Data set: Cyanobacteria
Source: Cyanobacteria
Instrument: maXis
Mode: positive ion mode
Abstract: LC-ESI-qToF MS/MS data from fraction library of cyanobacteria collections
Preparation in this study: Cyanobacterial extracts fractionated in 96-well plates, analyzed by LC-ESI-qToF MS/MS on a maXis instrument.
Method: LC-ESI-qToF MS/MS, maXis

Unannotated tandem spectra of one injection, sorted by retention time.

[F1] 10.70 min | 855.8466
(158.964 | 7),
(226.953 | 11),
(243.944 | 5),
(301.210 | 3),
(362.925 | 4),
(430.915 | 5),
(438.503 | 4),
(441.298 | 100),
(441.743 | 3),
(442.302 | 27),
(514.891 | 3),
(578.843 | 2),
(721.853 | 2),
(853.580 | 3)

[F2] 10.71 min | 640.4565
(108.081 | 68),
(174.939 | 44),
(226.953 | 65),
(228.093 | 39),
(283.267 | 100),
(297.097 | 38),
(311.300 | 46),
(312.292 | 41),
(362.935 | 43),
(441.269 | 40),
(446.970 | 40),
(447.921 | 44),
(627.423 | 40),
(638.598 | 93)

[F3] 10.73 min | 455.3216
(158.963 | 6),
(175.016 | 11),
(184.886 | 7),
(189.014 | 5),
(220.077 | 6),
(233.180 | 5),
(321.875 | 7),
(386.193 | 5),
(415.237 | 6),
(419.315 | 5),
(443.492 | 6),
(452.808 | 8),
(453.294 | 10),
(455.315 | 100)

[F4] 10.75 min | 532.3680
(179.096 | 35),
(226.951 | 100),
(243.947 | 78),
(301.220 | 36),
(319.121 | 43),
(396.916 | 46),
(398.364 | 50),
(447.234 | 39),
(529.322 | 38),
(529.418 | 79),
(529.820 | 58),
(530.323 | 47),
(530.398 | 70),
(530.413 | 86)

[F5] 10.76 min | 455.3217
(176.019 | 65),
(210.864 | 54),
(226.946 | 95),
(265.948 | 55),
(315.157 | 57),
(353.217 | 78),
(375.012 | 57),
(381.223 | 55),
(391.195 | 61),
(402.369 | 49),
(413.252 | 76),
(452.942 | 60),
(453.291 | 100),
(453.811 | 66)

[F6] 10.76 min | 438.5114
(141.046 | 54),
(160.013 | 44),
(189.055 | 43),
(214.250 | 41),
(242.283 | 41),
(243.955 | 61),
(300.965 | 100),
(322.907 | 43),
(367.203 | 53),
(371.163 | 74),
(372.980 | 50),
(398.983 | 55),
(435.216 | 48),
(436.371 | 42)

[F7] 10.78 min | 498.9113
(90.979 | 7),
(158.963 | 17),
(226.951 | 100),
(227.950 | 12),
(228.956 | 6),
(294.934 | 11),
(362.927 | 26),
(430.916 | 12),
(441.293 | 11),
(455.312 | 33),
(456.319 | 23),
(496.322 | 7),
(496.532 | 6),
(496.831 | 6)

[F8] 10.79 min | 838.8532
(148.046 | 11),
(158.961 | 14),
(226.951 | 100),
(270.976 | 11),
(362.926 | 26),
(420.243 | 10),
(430.923 | 19),
(441.288 | 17),
(487.321 | 11),
(498.899 | 19),
(566.892 | 29),
(634.881 | 33),
(702.867 | 33),
(771.488 | 13)

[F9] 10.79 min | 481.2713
(158.962 | 4),
(190.969 | 4),
(193.024 | 4),
(199.165 | 4),
(226.948 | 4),
(289.174 | 4),
(311.185 | 4),
(338.173 | 4),
(342.251 | 4),
(343.276 | 4),
(364.876 | 4),
(441.296 | 100),
(442.299 | 20),
(443.303 | 6)

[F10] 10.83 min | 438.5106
(172.115 | 24),
(173.122 | 25),
(221.138 | 31),
(228.267 | 27),
(232.981 | 41),
(233.909 | 25),
(300.954 | 28),
(300.981 | 31),
(305.149 | 27),
(314.089 | 33),
(315.157 | 100),
(339.859 | 28),
(371.162 | 51),
(428.364 | 29)

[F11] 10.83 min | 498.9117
(158.965 | 32),
(197.974 | 9),
(226.950 | 100),
(227.960 | 10),
(228.975 | 12),
(236.161 | 9),
(294.938 | 11),
(362.925 | 10),
(430.909 | 13),
(455.126 | 11),
(455.313 | 84),
(456.316 | 37),
(497.287 | 12),
(497.365 | 9)

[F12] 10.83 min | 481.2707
(90.996 | 8),
(120.986 | 7),
(226.953 | 7),
(271.189 | 7),
(294.184 | 7),
(362.952 | 7),
(439.311 | 7),
(440.146 | 7),
(441.297 | 100),
(442.300 | 43),
(443.309 | 9),
(479.239 | 12),
(479.298 | 7),
(479.330 | 7)

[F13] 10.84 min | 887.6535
(135.010 | 10),
(203.066 | 9),
(226.951 | 24),
(243.943 | 8),
(275.133 | 8),
(333.982 | 9),
(389.273 | 9),
(455.312 | 100),
(456.318 | 40),
(457.273 | 13),
(457.320 | 18),
(498.906 | 9),
(583.888 | 14),
(885.549 | 11)

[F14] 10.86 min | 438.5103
(214.250 | 58),
(216.929 | 55),
(226.943 | 61),
(269.896 | 57),
(272.334 | 57),
(301.012 | 54),
(315.156 | 100),
(333.131 | 48),
(371.164 | 98),
(401.276 | 48),
(421.897 | 64),
(433.051 | 60),
(436.262 | 49),
(436.304 | 49)

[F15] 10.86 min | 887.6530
(129.987 | 7),
(135.007 | 10),
(158.960 | 9),
(226.948 | 18),
(243.945 | 6),
(291.891 | 6),
(406.122 | 6),
(431.909 | 7),
(441.298 | 10),
(455.309 | 100),
(456.315 | 34),
(469.283 | 6),
(472.291 | 6),
(683.690 | 6)

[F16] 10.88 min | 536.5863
(130.143 | 39),
(240.279 | 39),
(254.241 | 38),
(265.963 | 39),
(284.293 | 100),
(285.292 | 55),
(333.956 | 67),
(336.934 | 39),
(337.263 | 39),
(362.928 | 44),
(440.191 | 35),
(453.221 | 34),
(534.321 | 42),
(534.557 | 53)

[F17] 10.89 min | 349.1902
(120.077 | 52),
(197.204 | 70),
(235.088 | 49),
(281.254 | 100),
(323.028 | 82),
(346.335 | 52),
(347.125 | 75),
(347.161 | 58)

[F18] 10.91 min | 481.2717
(128.151 | 7),
(184.883 | 7),
(191.077 | 7),
(203.906 | 7),
(211.119 | 11),
(227.201 | 8),
(262.207 | 11),
(312.082 | 15),
(372.880 | 7),
(440.288 | 8),
(441.299 | 100),
(442.302 | 53),
(446.359 | 8),
(479.442 | 7)

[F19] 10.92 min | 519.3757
(158.962 | 11),
(226.951 | 26),
(270.321 | 18),
(407.238 | 19),
(441.303 | 27),
(455.311 | 87),
(456.317 | 10),
(477.307 | 26),
(503.303 | 15),
(516.408 | 13),
(516.509 | 100),
(517.368 | 35),
(517.420 | 13),
(517.512 | 89)

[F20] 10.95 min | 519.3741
(210.116 | 17),
(221.135 | 17),
(226.950 | 20),
(239.269 | 16),
(313.310 | 18),
(441.295 | 30),
(447.912 | 16),
(455.311 | 88),
(463.309 | 16),
(516.513 | 100),
(517.219 | 23),
(517.371 | 64),
(517.462 | 28),
(517.515 | 62)

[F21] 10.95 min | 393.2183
(131.003 | 40),
(145.962 | 43),
(149.024 | 50),
(158.965 | 35),
(161.135 | 40),
(226.950 | 38),
(265.968 | 38),
(321.144 | 56),
(327.183 | 34),
(331.195 | 33),
(337.128 | 32),
(346.362 | 37),
(391.204 | 48),
(391.244 | 100)

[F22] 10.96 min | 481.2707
(141.171 | 9),
(195.120 | 9),
(226.948 | 13),
(266.094 | 8),
(323.179 | 9),
(398.173 | 8),
(409.172 | 8),
(415.216 | 8),
(439.126 | 8),
(440.308 | 10),
(441.297 | 100),
(442.304 | 17),
(459.731 | 9),
(479.258 | 13)

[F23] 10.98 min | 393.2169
(116.051 | 43),
(120.986 | 49),
(144.987 | 46),
(149.019 | 55),
(159.013 | 50),
(162.132 | 48),
(175.951 | 51),
(226.952 | 49),
(313.173 | 46),
(351.183 | 57),
(354.273 | 48),
(391.195 | 59),
(391.247 | 100),
(391.294 | 45)

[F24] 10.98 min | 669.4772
(173.156 | 8),
(174.158 | 8),
(226.952 | 15),
(243.170 | 8),
(281.170 | 9),
(283.261 | 27),
(311.295 | 13),
(362.918 | 11),
(379.930 | 7),
(462.869 | 7),
(666.999 | 12),
(667.401 | 17),
(667.698 | 11),
(669.469 | 100)

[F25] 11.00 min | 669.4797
(122.090 | 23),
(226.952 | 100),
(265.962 | 36),
(283.263 | 30),
(294.935 | 29),
(311.290 | 42),
(362.929 | 27),
(404.912 | 23),
(498.900 | 23),
(517.535 | 21),
(569.282 | 21),
(666.443 | 28),
(667.403 | 32),
(667.542 | 29)

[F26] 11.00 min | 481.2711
(149.060 | 9),
(287.924 | 10),
(312.083 | 17),
(315.098 | 8),
(338.148 | 9),
(342.263 | 8),
(432.824 | 10),
(441.296 | 100),
(442.296 | 47),
(443.305 | 20),
(478.349 | 8),
(479.223 | 9),
(479.268 | 9),
(479.309 | 9)

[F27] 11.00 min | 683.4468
(150.128 | 100),
(226.950 | 89),
(232.072 | 46),
(243.944 | 40),
(299.066 | 41),
(320.862 | 43),
(341.207 | 40),
(401.986 | 43),
(430.908 | 51),
(437.282 | 48),
(515.893 | 46),
(680.445 | 48),
(681.371 | 51),
(681.418 | 50)

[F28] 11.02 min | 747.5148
(150.124 | 22),
(158.962 | 34),
(200.954 | 29),
(226.952 | 100),
(317.196 | 29),
(333.266 | 22),
(336.931 | 38),
(469.280 | 58),
(470.283 | 31),
(472.913 | 41),
(473.114 | 23),
(619.897 | 25),
(709.382 | 81),
(744.794 | 28)

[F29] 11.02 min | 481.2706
(165.087 | 9),
(173.009 | 8),
(193.120 | 8),
(268.094 | 9),
(275.952 | 9),
(276.163 | 8),
(334.033 | 10),
(363.957 | 8),
(395.176 | 8),
(399.190 | 8),
(441.298 | 100),
(442.295 | 23),
(471.419 | 9),
(478.488 | 9)

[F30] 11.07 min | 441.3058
(137.106 | 12),
(158.098 | 9),
(184.880 | 8),
(189.025 | 9),
(315.157 | 14),
(371.163 | 20),
(373.168 | 9),
(374.334 | 8),
(438.239 | 17),
(438.503 | 100),
(439.245 | 18),
(439.349 | 10),
(439.503 | 53),
(439.782 | 8)

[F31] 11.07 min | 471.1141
(116.052 | 37),
(172.117 | 64),
(172.165 | 17),
(227.964 | 16),
(265.958 | 16),
(286.034 | 14),
(317.902 | 16),
(337.142 | 25),
(386.028 | 13),
(441.921 | 15),
(468.293 | 22),
(468.778 | 13),
(469.325 | 100),
(469.387 | 19)

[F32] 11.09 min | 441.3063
(158.982 | 12),
(175.028 | 11),
(262.903 | 11),
(306.883 | 12),
(371.159 | 23),
(372.273 | 12),
(390.184 | 14),
(424.324 | 11),
(438.244 | 15),
(438.502 | 100),
(439.238 | 14),
(439.273 | 17),
(439.504 | 73),
(439.736 | 11)

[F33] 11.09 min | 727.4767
(226.953 | 100),
(227.960 | 41),
(232.908 | 38),
(322.867 | 39),
(338.708 | 47),
(360.964 | 41),
(430.917 | 58),
(439.160 | 38),
(467.847 | 43),
(498.906 | 45),
(566.905 | 41),
(685.458 | 54),
(725.450 | 43),
(725.586 | 58)

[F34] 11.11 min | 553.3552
(122.095 | 10),
(226.950 | 10),
(256.259 | 10),
(282.314 | 8),
(352.897 | 8),
(465.517 | 9),
(497.280 | 100),
(498.280 | 21),
(499.285 | 15),
(517.512 | 8),
(550.622 | 45),
(551.356 | 69),
(551.416 | 9),
(551.628 | 24)

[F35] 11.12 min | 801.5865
(151.137 | 18),
(184.880 | 12),
(226.950 | 100),
(294.939 | 13),
(371.156 | 15),
(371.283 | 13),
(430.923 | 18),
(461.875 | 14),
(463.210 | 13),
(498.906 | 17),
(647.817 | 13),
(692.848 | 13),
(799.481 | 29),
(799.815 | 13)

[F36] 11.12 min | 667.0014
(150.130 | 21),
(158.965 | 40),
(226.950 | 100),
(243.169 | 25),
(283.262 | 49),
(311.294 | 60),
(430.915 | 39),
(446.337 | 21),
(597.310 | 21),
(647.458 | 20),
(659.474 | 32),
(663.835 | 23),
(664.581 | 22),
(665.436 | 38)

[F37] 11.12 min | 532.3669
(158.966 | 28),
(226.949 | 100),
(227.955 | 29),
(243.941 | 26),
(337.146 | 25),
(394.220 | 24),
(464.886 | 30),
(488.240 | 25),
(494.738 | 30),
(529.294 | 38),
(529.560 | 50),
(529.615 | 27),
(529.815 | 64),
(530.327 | 29)

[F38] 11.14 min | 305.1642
(141.143 | 22),
(149.980 | 25),
(158.957 | 25),
(212.233 | 22),
(213.231 | 30),
(237.079 | 25),
(302.232 | 22),
(303.113 | 26),
(303.156 | 100)

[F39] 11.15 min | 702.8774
(158.963 | 36),
(226.951 | 100),
(245.140 | 13),
(271.073 | 18),
(294.935 | 13),
(362.926 | 34),
(430.918 | 48),
(566.886 | 14),
(574.411 | 13),
(634.863 | 13),
(669.470 | 26),
(669.967 | 18),
(699.479 | 15),
(700.751 | 13)

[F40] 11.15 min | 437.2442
(172.115 | 67),
(184.891 | 68),
(232.978 | 68),
(235.952 | 100),
(242.282 | 57),
(270.321 | 62),
(315.135 | 71),
(320.868 | 70),
(368.958 | 62),
(369.119 | 75),
(372.175 | 90),
(379.188 | 67),
(433.457 | 62),
(435.223 | 81)

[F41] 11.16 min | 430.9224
(150.126 | 6),
(158.964 | 23),
(163.144 | 5),
(172.110 | 6),
(226.950 | 100),
(293.167 | 6),
(294.939 | 10),
(318.192 | 6),
(326.068 | 5),
(331.158 | 7),
(389.182 | 5),
(415.250 | 6),
(428.372 | 6),
(429.315 | 25)

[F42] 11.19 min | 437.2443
(158.982 | 55),
(171.059 | 49),
(184.888 | 44),
(205.110 | 52),
(206.966 | 40),
(300.967 | 40),
(301.088 | 39),
(372.159 | 100),
(389.284 | 40),
(399.198 | 53),
(419.305 | 55),
(435.222 | 39),
(435.261 | 51),
(435.332 | 45)

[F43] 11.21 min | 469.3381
(116.053 | 82),
(172.113 | 84),
(211.055 | 42),
(217.120 | 45),
(226.951 | 65),
(243.033 | 47),
(265.960 | 100),
(329.170 | 59),
(358.025 | 44),
(466.330 | 41),
(466.493 | 59),
(466.535 | 65),
(466.831 | 93),
(467.091 | 66)

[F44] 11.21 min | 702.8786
(158.963 | 30),
(226.951 | 73),
(230.921 | 9),
(294.944 | 20),
(360.243 | 9),
(362.932 | 25),
(430.914 | 100),
(431.917 | 10),
(498.906 | 15),
(505.286 | 9),
(566.886 | 14),
(638.764 | 10),
(699.579 | 11),
(700.482 | 14)

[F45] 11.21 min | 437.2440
(144.076 | 42),
(181.045 | 40),
(201.128 | 40),
(216.920 | 51),
(226.953 | 31),
(243.285 | 30),
(301.966 | 33),
(320.863 | 77),
(363.134 | 32),
(368.960 | 43),
(371.000 | 34),
(371.160 | 100),
(434.247 | 31),
(435.223 | 34)

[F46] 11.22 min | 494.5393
(129.006 | 11),
(158.962 | 8),
(226.951 | 39),
(232.136 | 8),
(242.245 | 19),
(256.267 | 9),
(284.299 | 13),
(362.930 | 13),
(453.799 | 10),
(455.309 | 27),
(456.311 | 22),
(491.269 | 11),
(491.337 | 14),
(494.534 | 100)

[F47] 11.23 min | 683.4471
(148.042 | 8),
(150.130 | 10),
(185.133 | 8),
(226.952 | 10),
(311.302 | 15),
(312.831 | 9),
(317.959 | 8),
(412.889 | 9),
(476.884 | 10),
(500.920 | 9),
(642.416 | 8),
(681.350 | 10),
(681.535 | 10),
(683.437 | 100)

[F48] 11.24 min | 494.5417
(158.961 | 15),
(226.950 | 40),
(254.137 | 11),
(256.283 | 11),
(265.962 | 11),
(294.938 | 13),
(362.930 | 16),
(371.963 | 14),
(413.261 | 11),
(455.317 | 35),
(456.312 | 13),
(490.301 | 12),
(491.245 | 14),
(494.534 | 100)

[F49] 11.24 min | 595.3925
(148.085 | 61),
(155.068 | 59),
(226.951 | 65),
(293.124 | 56),
(362.940 | 70),
(388.852 | 67),
(492.538 | 55),
(493.563 | 67),
(525.285 | 83),
(529.265 | 67),
(553.452 | 100),
(554.509 | 57),
(555.457 | 53),
(593.398 | 75)

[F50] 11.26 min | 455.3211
(158.957 | 100),
(189.011 | 43),
(216.917 | 73),
(223.089 | 43),
(252.028 | 49),
(279.158 | 42),
(329.130 | 47),
(370.099 | 47),
(387.257 | 55),
(452.285 | 44),
(453.218 | 55),
(453.301 | 67),
(453.360 | 47),
(453.512 | 81)

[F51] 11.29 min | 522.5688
(184.895 | 25),
(226.960 | 25),
(256.263 | 26),
(259.084 | 26),
(265.176 | 25),
(272.143 | 27),
(300.236 | 26),
(317.008 | 28),
(320.872 | 27),
(455.308 | 100),
(457.289 | 28),
(469.192 | 26),
(483.371 | 28),
(520.543 | 45)

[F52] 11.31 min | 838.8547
(158.964 | 45),
(226.950 | 100),
(227.953 | 14),
(243.943 | 19),
(294.935 | 20),
(314.222 | 12),
(362.924 | 14),
(430.908 | 50),
(566.889 | 41),
(634.870 | 24),
(638.385 | 11),
(702.865 | 31),
(703.861 | 15),
(771.469 | 14)

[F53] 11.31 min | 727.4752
(150.126 | 47),
(188.992 | 43),
(226.952 | 95),
(253.876 | 43),
(329.260 | 46),
(420.904 | 49),
(453.263 | 43),
(521.244 | 53),
(524.838 | 44),
(592.828 | 53),
(656.059 | 45),
(685.438 | 100),
(695.448 | 53),
(725.669 | 47)

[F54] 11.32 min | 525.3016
(124.114 | 20),
(139.072 | 19),
(198.228 | 20),
(226.967 | 22),
(255.998 | 23),
(282.316 | 20),
(320.863 | 31),
(388.851 | 20),
(455.309 | 52),
(507.573 | 22),
(522.299 | 25),
(522.559 | 100),
(522.594 | 95),
(523.560 | 51)

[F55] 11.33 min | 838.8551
(129.986 | 10),
(166.019 | 10),
(226.952 | 100),
(265.958 | 25),
(298.033 | 10),
(310.172 | 10),
(362.928 | 11),
(430.917 | 16),
(498.899 | 17),
(566.888 | 26),
(634.879 | 10),
(702.864 | 28),
(743.500 | 10),
(774.521 | 12)

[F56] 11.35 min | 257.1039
(120.984 | 91),
(133.088 | 76),
(147.082 | 82),
(147.113 | 95),
(160.071 | 65),
(174.113 | 75),
(189.091 | 80),
(190.969 | 65),
(193.220 | 82),
(211.118 | 75),
(238.125 | 75),
(239.152 | 85),
(255.149 | 91),
(255.189 | 100)

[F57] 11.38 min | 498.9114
(158.961 | 48),
(184.892 | 13),
(226.950 | 100),
(227.950 | 15),
(232.090 | 12),
(294.939 | 15),
(308.338 | 13),
(362.925 | 54),
(430.912 | 14),
(455.317 | 36),
(495.558 | 18),
(496.322 | 16),
(496.552 | 15),
(496.828 | 12)

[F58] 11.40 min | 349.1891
(147.002 | 5),
(160.136 | 6),
(203.131 | 6),
(209.033 | 7),
(263.149 | 7),
(282.132 | 8),
(318.179 | 8),
(347.118 | 8),
(347.183 | 6),
(347.255 | 14),
(349.184 | 100)

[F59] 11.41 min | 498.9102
(158.964 | 19),
(176.974 | 8),
(226.951 | 100),
(226.988 | 9),
(227.953 | 12),
(294.938 | 19),
(362.923 | 21),
(363.927 | 14),
(430.901 | 11),
(455.319 | 35),
(495.527 | 9),
(496.347 | 9),
(496.560 | 13),
(497.320 | 10)

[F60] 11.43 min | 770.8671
(181.122 | 22),
(226.949 | 100),
(227.956 | 29),
(294.938 | 29),
(362.921 | 65),
(363.930 | 16),
(430.908 | 53),
(498.895 | 62),
(558.879 | 16),
(566.884 | 32),
(634.876 | 46),
(634.926 | 18),
(702.862 | 41),
(767.706 | 18)

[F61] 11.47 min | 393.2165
(120.984 | 78),
(158.961 | 67),
(172.118 | 49),
(221.875 | 57),
(226.953 | 61),
(325.264 | 51),
(327.220 | 50),
(327.950 | 58),
(350.202 | 58),
(351.148 | 51),
(390.181 | 51),
(391.037 | 50),
(391.205 | 100),
(391.245 | 43)

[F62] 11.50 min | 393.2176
(120.989 | 75),
(170.116 | 46),
(172.121 | 71),
(226.949 | 100),
(256.957 | 51),
(268.968 | 52),
(270.995 | 52),
(316.165 | 46),
(325.210 | 44),
(347.158 | 46),
(377.226 | 67),
(384.938 | 56),
(391.208 | 75),
(391.297 | 48)

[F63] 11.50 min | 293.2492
(140.006 | 9),
(142.122 | 13),
(149.023 | 8),
(153.808 | 8),
(158.963 | 75),
(160.132 | 100),
(161.140 | 9),
(162.137 | 8),
(226.949 | 33),
(254.085 | 10),
(273.218 | 12),
(274.222 | 8),
(291.147 | 15),
(291.191 | 9)

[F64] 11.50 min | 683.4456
(129.991 | 65),
(130.009 | 69),
(150.129 | 58),
(163.081 | 60),
(226.949 | 100),
(233.139 | 67),
(235.137 | 67),
(247.110 | 59),
(343.220 | 68),
(379.906 | 67),
(458.915 | 60),
(662.799 | 66),
(681.416 | 86),
(681.563 | 62)

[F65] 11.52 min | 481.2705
(107.965 | 11),
(192.029 | 9),
(216.926 | 9),
(243.944 | 9),
(270.157 | 9),
(290.187 | 9),
(399.245 | 9),
(439.135 | 10),
(440.120 | 9),
(441.294 | 100),
(441.361 | 9),
(442.297 | 33),
(461.293 | 9),
(475.302 | 9)

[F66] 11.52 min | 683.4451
(130.166 | 54),
(158.961 | 100),
(175.948 | 54),
(190.082 | 53),
(225.034 | 55),
(231.199 | 53),
(235.135 | 62),
(291.153 | 53),
(338.159 | 54),
(395.204 | 53),
(447.907 | 54),
(451.308 | 65),
(499.891 | 53),
(680.894 | 65)

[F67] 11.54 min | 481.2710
(175.951 | 18),
(226.951 | 25),
(303.858 | 19),
(337.863 | 19),
(362.937 | 18),
(373.050 | 18),
(392.196 | 20),
(397.138 | 21),
(413.249 | 30),
(441.298 | 100),
(442.297 | 56),
(445.364 | 26),
(478.254 | 20),
(479.288 | 21)

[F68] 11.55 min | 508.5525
(160.111 | 23),
(197.973 | 23),
(222.226 | 24),
(226.947 | 27),
(233.989 | 24),
(256.265 | 30),
(265.962 | 24),
(371.164 | 38),
(438.236 | 33),
(439.147 | 43),
(441.296 | 100),
(442.300 | 37),
(505.517 | 30),
(506.525 | 24)

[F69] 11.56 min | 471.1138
(128.146 | 21),
(129.987 | 21),
(146.157 | 23),
(172.115 | 95),
(226.957 | 21),
(265.963 | 100),
(306.187 | 17),
(314.338 | 27),
(359.871 | 22),
(395.158 | 20),
(407.260 | 22),
(468.298 | 20),
(469.329 | 88),
(469.378 | 52)

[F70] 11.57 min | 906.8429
(158.963 | 15),
(226.951 | 100),
(242.930 | 13),
(300.960 | 15),
(362.923 | 18),
(430.915 | 16),
(498.898 | 14),
(566.886 | 14),
(634.876 | 23),
(635.876 | 22),
(702.869 | 18),
(770.853 | 15),
(903.568 | 20),
(904.560 | 15)

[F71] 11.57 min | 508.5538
(256.263 | 10),
(275.028 | 7),
(284.294 | 10),
(315.157 | 7),
(437.237 | 12),
(438.243 | 12),
(441.297 | 27),
(442.301 | 12),
(443.300 | 12),
(464.524 | 10),
(470.358 | 7),
(505.515 | 24),
(506.541 | 19),
(508.547 | 100)

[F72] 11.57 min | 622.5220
(226.954 | 17),
(280.294 | 12),
(482.394 | 12),
(491.298 | 13),
(520.586 | 16),
(555.284 | 13),
(581.481 | 100),
(582.488 | 53),
(583.482 | 64),
(584.485 | 28),
(619.358 | 12),
(619.437 | 17),
(620.403 | 13),
(620.871 | 11)

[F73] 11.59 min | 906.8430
(226.951 | 100),
(283.257 | 13),
(325.068 | 10),
(362.927 | 25),
(389.031 | 10),
(415.250 | 10),
(430.924 | 15),
(447.909 | 15),
(566.888 | 10),
(634.863 | 19),
(702.872 | 17),
(770.850 | 13),
(903.560 | 21),
(903.571 | 13)

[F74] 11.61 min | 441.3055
(136.006 | 47),
(172.113 | 49),
(191.157 | 67),
(287.968 | 60),
(371.166 | 60),
(372.162 | 55),
(387.235 | 51),
(397.265 | 56),
(398.226 | 52),
(399.207 | 54),
(438.241 | 100),
(438.521 | 49),
(439.310 | 56),
(439.507 | 65)

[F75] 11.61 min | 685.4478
(116.028 | 11),
(122.090 | 10),
(142.939 | 12),
(150.128 | 27),
(158.966 | 11),
(173.078 | 11),
(209.045 | 11),
(226.952 | 19),
(273.136 | 11),
(283.270 | 11),
(362.924 | 22),
(618.869 | 11),
(683.436 | 100),
(683.640 | 11)

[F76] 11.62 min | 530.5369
(120.989 | 26),
(158.966 | 24),
(192.952 | 25),
(226.950 | 90),
(255.248 | 23),
(305.155 | 23),
(331.167 | 27),
(393.208 | 22),
(418.887 | 21),
(491.924 | 22),
(495.329 | 27),
(522.360 | 30),
(528.410 | 21),
(528.548 | 100)

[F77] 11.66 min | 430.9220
(123.061 | 6),
(158.960 | 11),
(159.962 | 7),
(163.000 | 6),
(180.964 | 7),
(226.826 | 7),
(226.952 | 100),
(294.940 | 11),
(294.975 | 7),
(311.302 | 16),
(406.985 | 7),
(417.255 | 6),
(429.244 | 10),
(429.314 | 19)

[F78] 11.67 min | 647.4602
(129.989 | 55),
(149.043 | 55),
(158.962 | 53),
(183.067 | 54),
(188.106 | 56),
(226.950 | 100),
(305.984 | 60),
(349.167 | 55),
(362.926 | 93),
(379.911 | 66),
(447.905 | 78),
(515.899 | 76),
(535.321 | 76),
(645.495 | 82)

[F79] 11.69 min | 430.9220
(111.076 | 6),
(133.083 | 8),
(158.961 | 20),
(158.987 | 6),
(226.951 | 100),
(227.955 | 8),
(257.165 | 8),
(265.964 | 11),
(279.034 | 7),
(311.293 | 21),
(362.924 | 7),
(415.253 | 8),
(428.239 | 13),
(429.313 | 22)

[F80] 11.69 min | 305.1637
(63.082 | 38),
(91.056 | 47),
(174.144 | 43),
(231.081 | 38),
(236.984 | 41),
(239.028 | 46),
(239.164 | 41),
(289.188 | 43),
(303.104 | 100),
(303.145 | 31)

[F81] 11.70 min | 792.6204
(130.159 | 100),
(131.163 | 23),
(134.100 | 16),
(136.112 | 47),
(158.960 | 18),
(226.952 | 31),
(242.004 | 11),
(315.225 | 14),
(320.860 | 11),
(337.138 | 11),
(362.934 | 12),
(363.224 | 11),
(463.279 | 17),
(624.195 | 11)

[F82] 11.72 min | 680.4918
(226.953 | 20),
(383.150 | 14),
(406.957 | 12),
(439.204 | 23),
(440.198 | 20),
(447.897 | 18),
(495.265 | 89),
(496.268 | 36),
(551.323 | 40),
(607.393 | 15),
(608.394 | 13),
(663.452 | 100),
(664.454 | 41),
(665.454 | 12)

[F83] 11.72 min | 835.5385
(173.077 | 100),
(173.135 | 11),
(175.125 | 18),
(176.142 | 14),
(226.951 | 66),
(362.923 | 15),
(430.911 | 29),
(431.943 | 11),
(566.886 | 25),
(634.876 | 22),
(702.863 | 22),
(703.877 | 14),
(771.475 | 19),
(833.557 | 13)

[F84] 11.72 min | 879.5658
(158.964 | 12),
(164.924 | 5),
(213.145 | 8),
(215.086 | 4),
(217.104 | 100),
(218.106 | 11),
(226.950 | 11),
(265.961 | 11),
(270.986 | 4),
(362.918 | 4),
(371.364 | 4),
(387.199 | 4),
(473.115 | 5),
(843.578 | 4)

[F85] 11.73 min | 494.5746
(158.013 | 24),
(224.901 | 21),
(226.951 | 100),
(282.286 | 24),
(357.224 | 21),
(359.202 | 22),
(362.935 | 22),
(406.457 | 21),
(417.232 | 22),
(424.786 | 21),
(427.283 | 27),
(449.355 | 23),
(455.319 | 44),
(492.667 | 21)

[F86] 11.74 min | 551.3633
(127.043 | 9),
(209.042 | 10),
(254.285 | 10),
(256.259 | 12),
(282.314 | 14),
(298.343 | 14),
(464.516 | 10),
(465.533 | 10),
(492.553 | 12),
(506.567 | 9),
(508.544 | 100),
(509.550 | 41),
(548.582 | 12),
(551.356 | 63)

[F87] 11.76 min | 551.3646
(254.287 | 20),
(298.342 | 10),
(395.150 | 7),
(464.517 | 8),
(465.524 | 7),
(481.262 | 15),
(492.550 | 11),
(508.546 | 100),
(509.552 | 55),
(510.549 | 8),
(548.342 | 9),
(548.576 | 13),
(549.366 | 10),
(549.433 | 8)

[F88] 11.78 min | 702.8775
(54.062 | 10),
(150.125 | 10),
(158.963 | 39),
(226.951 | 99),
(227.949 | 16),
(362.922 | 17),
(427.875 | 12),
(430.913 | 100),
(498.902 | 21),
(566.887 | 17),
(634.877 | 11),
(668.855 | 13),
(698.986 | 14),
(699.427 | 13)

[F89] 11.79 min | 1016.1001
(226.952 | 30),
(294.939 | 9),
(336.926 | 7),
(357.160 | 6),
(368.963 | 7),
(436.966 | 6),
(508.544 | 100),
(509.544 | 63),
(510.547 | 10),
(797.893 | 6),
(959.905 | 8),
(982.647 | 6),
(983.327 | 7),
(1013.699 | 9)

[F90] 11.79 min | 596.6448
(226.953 | 87),
(254.292 | 30),
(492.549 | 59),
(493.555 | 33),
(494.571 | 32),
(526.282 | 28),
(553.450 | 100),
(554.451 | 100),
(555.451 | 91),
(556.458 | 32),
(557.455 | 25),
(558.565 | 24),
(593.636 | 22),
(594.314 | 25)

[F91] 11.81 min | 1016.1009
(158.964 | 7),
(200.949 | 5),
(226.951 | 7),
(256.120 | 5),
(265.965 | 6),
(362.929 | 10),
(391.082 | 5),
(430.913 | 8),
(500.912 | 6),
(508.545 | 100),
(509.548 | 41),
(510.557 | 11),
(806.614 | 5),
(922.954 | 5)
